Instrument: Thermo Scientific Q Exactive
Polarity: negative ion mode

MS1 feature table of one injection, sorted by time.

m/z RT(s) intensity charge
180.931 1018 3.0e5 -
138.988 1018 2.5e5 -
417.084 1018 2.2e5 -
412.967 1019 3.3e5 -
106.041 1019 1.5e6 -
386.943 1019 7.0e5 -
74.025 1019 4.2e5 -
622.916 1019 2.7e5 -
109.041 1019 2.5e5 -
263.151 1019 2.5e5 -
82.030 1019 2.1e5 -
224.999 1019 8.5e5 -
166.984 1020 6.9e5 -
141.966 1020 4.7e5 -
227.005 1020 3.8e5 -
468.946 1020 6.7e5 -
494.970 1020 6.1e5 -
179.976 1020 3.6e5 -
216.060 1020 2.8e5 -
344.808 1020 2.0e5 -
222.912 1021 1.4e6 -
304.850 1021 8.4e5 -
557.952 1021 2.8e5 -
262.874 1021 2.4e5 -
236.065 1021 5.1e5 -
283.961 1021 3.1e5 -
92.975 1021 2.3e5 -
203.033 1021 2.3e5 -
529.970 1021 2.0e5 -
305.195 1021 1.0e6 -
122.022 1021 7.7e5 -
463.969 1021 4.5e5 -
483.966 1021 3.4e5 -
343.983 1021 2.2e5 -
361.993 1021 2.1e5 -
78.959 1022 1.5e6 -
504.971 1022 9.4e5 2
304.858 1022 9.3e5 -
516.952 1022 8.5e5 -
120.017 1022 4.0e5 -
628.967 1022 2.9e5 -
430.983 1022 2.6e5 -
345.223 1022 2.1e5 -
223.129 1022 1.4e6 -
598.955 1022 1.0e6 -
197.049 1022 6.5e5 -
225.995 1022 5.5e5 -
222.896 1022 4.3e5 -
369.981 1022 2.6e5 -
109.041 1022 2.5e5 -
344.811 1022 2.2e5 -
304.851 1022 1.2e6 1
386.780 1022 6.1e5 -
265.075 1022 3.7e5 -
304.824 1022 2.8e5 -
468.706 1022 2.1e5 -
182.013 1023 1.4e6 -
329.988 1023 7.1e5 -
180.038 1023 4.5e5 -
554.991 1023 4.3e5 -
551.976 1023 2.3e5 -
481.954 1023 2.1e5 -
137.028 1023 2.1e5 -
142.327 1023 2.1e5 -
201.020 1023 2.8e5 -
143.071 1023 2.6e5 -
121.014 1023 2.4e5 -
618.952 1023 2.1e5 -
704.919 1023 2.0e5 -
295.089 1023 1.2e6 -
550.950 1023 6.6e5 -
120.020 1023 3.0e5 -
488.984 1023 2.7e5 -
262.874 1023 2.3e5 -
223.147 1023 5.9e5 -
546.474 1023 4.3e5 -
720.951 1023 3.5e5 -
387.315 1023 2.5e5 -
162.960 1023 2.2e5 -
439.966 1023 2.2e5 -
199.171 1023 2.1e5 -
305.226 1024 4.7e5 -
390.001 1024 4.5e5 -
681.960 1024 2.8e5 -
345.221 1024 2.4e5 -
78.959 1024 1.6e6 -
305.194 1024 1.4e6 -
181.087 1024 3.4e5 -
171.028 1024 3.3e5 -
377.092 1024 8.3e5 -
802.953 1024 4.2e5 -
99.038 1024 3.2e5 -
263.149 1024 2.8e5 -
645.961 1024 2.3e5 -
120.017 1025 5.0e5 -
83.025 1025 3.5e5 -
469.356 1025 3.0e5 -
320.971 1025 2.9e5 -
131.091 1025 2.7e5 -
522.957 1025 2.1e5 -
576.973 1025 7.0e5 -
459.095 1025 6.8e5 -
128.005 1025 4.4e5 -
412.992 1025 3.8e5 -
307.998 1025 3.5e5 -
424.982 1025 3.0e5 -
442.964 1025 2.1e5 -
342.979 1025 1.6e6 -
606.971 1025 4.6e5 2
533.949 1025 3.1e5 -
604.474 1025 2.7e5 -
142.326 1025 2.3e5 -
307.003 1025 2.2e5 -
632.952 1026 6.3e5 -
144.024 1026 4.9e5 -
639.956 1026 4.2e5 -
98.975 1026 3.0e5 -
623.101 1026 2.6e5 -
557.953 1026 2.6e5 -
411.992 1026 1.1e6 -
494.970 1026 5.6e5 -
521.969 1026 5.5e5 -
282.975 1026 3.3e5 -
522.012 1026 2.9e5 -
587.475 1026 6.7e5 -
82.003 1026 6.3e5 -
669.968 1026 3.6e5 -
529.986 1026 3.2e5 -
141.955 1026 2.3e5 -
592.029 1027 3.6e5 -
157.994 1027 3.5e5 -
729.975 1027 2.6e5 -
884.957 1027 2.5e5 -
340.990 1027 2.4e5 -
118.970 1027 1.1e6 -
636.494 1027 3.0e5 -
615.955 1027 2.6e5 -
551.976 1027 2.6e5 -
226.028 1027 2.1e5 -
227.087 1027 2.8e5 -
658.976 1027 1.2e6 -
545.972 1027 1.2e6 -
209.004 1027 1.0e6 -
106.041 1027 5.2e5 -
505.473 1027 4.4e5 -
524.967 1027 3.7e5 -
480.967 1027 2.9e5 -
799.968 1027 2.8e5 -
804.464 1027 2.7e5 2
915.486 1027 2.6e5 -
681.459 1027 2.6e5 -
591.993 1027 2.5e5 -
680.958 1028 1.6e6 -
614.986 1028 1.6e6 -
305.189 1028 1.5e6 -
291.008 1028 1.4e6 1
387.263 1028 7.9e5 -
822.980 1028 5.9e5 -
562.971 1028 5.1e5 2
712.964 1028 3.2e5 -
469.346 1028 3.0e5 -
586.975 1028 1.7e6 -
710.975 1028 3.9e5 -
721.959 1028 5.0e5 -
833.984 1028 3.3e5 -
592.977 1028 3.1e5 -
659.978 1028 2.7e5 -
130.061 1028 2.2e5 -
534.982 1029 3.9e5 -
83.025 1029 3.5e5 -
553.959 1029 2.6e5 -
299.006 1029 2.4e5 -
106.041 1029 5.2e5 -
471.985 1029 4.9e5 -
386.736 1029 3.9e5 -
541.098 1029 3.8e5 -
616.987 1029 3.6e5 -
344.811 1029 2.8e5 -
689.476 1029 2.4e5 -
762.962 1029 1.4e6 1
82.003 1029 6.6e5 -
647.972 1029 5.3e5 -
488.984 1029 3.2e5 -
697.958 1029 3.2e5 -
143.108 1029 3.1e5 -
462.937 1029 2.7e5 -
265.017 1030 5.4e5 -
387.320 1030 3.8e5 -
636.995 1030 3.4e5 -
179.976 1030 2.7e5 -
92.034 1030 2.6e5 -
171.103 1030 2.4e5 -
763.463 1030 3.5e5 2
808.981 1030 2.5e5 -
480.969 1030 4.6e5 -
493.492 1030 4.1e5 -
78.959 1030 1.4e6 -
386.735 1030 3.9e5 -
688.974 1030 3.7e5 -
227.087 1030 3.0e5 -
